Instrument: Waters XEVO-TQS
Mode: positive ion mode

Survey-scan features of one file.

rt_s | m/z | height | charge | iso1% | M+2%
781 | 408.545 | 5.1e6 | - | - | -
781 | 363.428 | 5.0e6 | - | - | -
781 | 331.480 | 3.4e6 | - | - | -
783 | 361.664 | 1.3e8 | 2 | 36 | -
783 | 361.727 | 1.0e8 | 2 | 45 | -
783 | 361.790 | 6.7e7 | 2 | 72 | -
783 | 361.853 | 5.8e7 | - | - | -
783 | 361.916 | 5.5e7 | - | - | -
783 | 362.357 | 5.2e7 | - | - | -
783 | 362.483 | 5.1e7 | - | - | -
783 | 362.420 | 5.1e7 | - | - | -
783 | 361.979 | 5.1e7 | - | - | -
783 | 362.042 | 4.5e7 | - | - | -
783 | 362.546 | 4.0e7 | - | - | -
783 | 268.211 | 1.3e7 | - | - | -
783 | 268.337 | 1.2e7 | - | - | -
783 | 268.022 | 1.2e7 | - | - | -
783 | 268.085 | 1.2e7 | - | - | -
783 | 268.148 | 1.1e7 | 2 | 41 | -
783 | 267.896 | 1.1e7 | - | - | -
783 | 362.861 | 8.1e6 | - | - | -
783 | 409.238 | 8.0e6 | - | - | -
783 | 267.706 | 7.6e6 | - | - | -
783 | 345.973 | 7.6e6 | - | - | -
783 | 402.244 | 7.5e6 | - | - | -
783 | 268.589 | 7.5e6 | - | - | -
783 | 305.895 | 7.1e6 | - | - | -
783 | 389.263 | 6.8e6 | - | - | -
783 | 401.992 | 6.7e6 | - | - | -
783 | 401.929 | 6.3e6 | - | - | -
783 | 363.239 | 5.9e6 | - | - | -
783 | 389.074 | 5.7e6 | - | - | -
783 | 362.987 | 5.7e6 | - | - | -
783 | 373.951 | 5.3e6 | - | - | -
783 | 374.644 | 4.8e6 | - | - | -
783 | 366.894 | 4.8e6 | - | - | -
783 | 90.545 | 4.4e6 | - | - | -
783 | 363.491 | 4.3e6 | - | - | -
783 | 278.546 | 4.0e6 | - | - | -
785 | 458.701 | 1.3e8 | 2 | 63 | -
